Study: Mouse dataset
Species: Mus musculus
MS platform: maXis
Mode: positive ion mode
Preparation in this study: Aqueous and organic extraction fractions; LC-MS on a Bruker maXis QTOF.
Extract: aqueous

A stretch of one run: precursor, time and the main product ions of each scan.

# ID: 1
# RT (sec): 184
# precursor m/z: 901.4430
#mass | abundance
129.103 | 1820
187.071 | 1324
203.101 | 2908
217.081 | 1255
230.112 | 1443
231.098 | 3748
240.134 | 1218
258.110 | 1262
313.184 | 1959
589.241 | 1653
830.904 | 1246
831.388 | 3484
895.435 | 1172
901.444 | 10000

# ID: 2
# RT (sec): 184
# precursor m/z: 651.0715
#mass | abundance
120.082 | 3289
129.102 | 10000
147.075 | 2971
195.078 | 3179
213.085 | 4878
216.129 | 3757
226.119 | 6001
230.111 | 4038
240.134 | 3608
241.081 | 3384
313.186 | 3196
396.683 | 3569
405.679 | 3252
488.183 | 3159

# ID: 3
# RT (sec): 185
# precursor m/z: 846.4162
#mass | abundance
229.153 | 5024
268.131 | 2566
286.140 | 1863
316.184 | 1744
333.145 | 1229
385.197 | 1276
514.284 | 6050
515.285 | 1400
531.236 | 2065
582.251 | 2097
600.261 | 4287
601.268 | 1283
618.269 | 4507
846.411 | 10000

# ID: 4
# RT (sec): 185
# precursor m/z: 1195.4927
#mass | abundance
126.054 | 1159
171.064 | 1136
189.074 | 1146
190.107 | 10000
191.111 | 1025
218.067 | 5747
260.078 | 1326
286.090 | 2361
302.086 | 993
304.102 | 1187
328.105 | 1002
346.110 | 3062
364.121 | 2014
1195.491 | 2605

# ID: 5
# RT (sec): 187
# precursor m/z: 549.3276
#mass | abundance
101.072 | 2002
110.070 | 2795
129.102 | 10000
136.074 | 2440
141.100 | 2118
155.082 | 2795
169.095 | 2175
185.092 | 2957
187.144 | 1991
229.154 | 3752
230.146 | 2612
231.098 | 2175
298.142 | 2382
434.761 | 2554

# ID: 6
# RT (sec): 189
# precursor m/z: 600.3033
#mass | abundance
129.102 | 5747
130.085 | 4968
147.112 | 6602
157.098 | 3257
172.072 | 3857
185.093 | 3794
201.123 | 3577
211.140 | 3628
260.195 | 6348
286.113 | 3997
326.169 | 10000
375.220 | 6694
439.258 | 3308
585.353 | 8813

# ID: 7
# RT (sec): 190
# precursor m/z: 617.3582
#mass | abundance
225.122 | 1153
253.166 | 1555
257.123 | 898
297.118 | 1829
358.209 | 898
367.168 | 745
368.158 | 1362
399.232 | 2072
516.310 | 800
540.005 | 1410
555.356 | 765
597.330 | 836
615.342 | 966
617.358 | 10000

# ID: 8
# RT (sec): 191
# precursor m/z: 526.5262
#mass | abundance
110.071 | 4805
120.079 | 3870
129.100 | 10000
136.074 | 5142
171.075 | 3496
181.095 | 3027
187.144 | 8486
197.128 | 3159
198.089 | 2954
201.121 | 3235
213.120 | 3308
267.127 | 4917
311.171 | 3196
324.157 | 3328

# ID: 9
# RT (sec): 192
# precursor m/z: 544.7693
#mass | abundance
110.071 | 5664
129.101 | 10000
136.073 | 4304
147.113 | 4431
155.078 | 4163
173.127 | 6470
201.120 | 5029
228.129 | 4209
229.116 | 4541
249.126 | 3513
326.168 | 3591
374.212 | 6138
375.220 | 4700
541.343 | 3765

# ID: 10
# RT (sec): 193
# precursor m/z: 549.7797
#mass | abundance
102.052 | 2144
129.065 | 2693
129.103 | 10000
136.074 | 3293
141.101 | 2496
173.129 | 2418
183.076 | 2379
197.127 | 2170
213.088 | 2144
215.141 | 2457
226.121 | 2183
234.149 | 2327
272.169 | 2693
499.305 | 2104

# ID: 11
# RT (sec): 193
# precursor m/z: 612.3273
#mass | abundance
129.100 | 4036
130.085 | 1495
136.074 | 4192
147.113 | 1306
237.123 | 10000
238.127 | 1523
240.134 | 2439
258.144 | 1881
265.117 | 3738
297.123 | 1713
358.163 | 1188
504.265 | 1434
603.331 | 1306
612.326 | 2109

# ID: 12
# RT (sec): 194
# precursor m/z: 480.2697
#mass | abundance
110.072 | 4150
120.079 | 4365
129.101 | 10000
136.075 | 4241
169.096 | 3953
171.073 | 3291
173.132 | 3184
187.105 | 3613
211.145 | 4419
213.089 | 4329
226.118 | 3257
230.121 | 3328
231.101 | 3560
266.146 | 3435
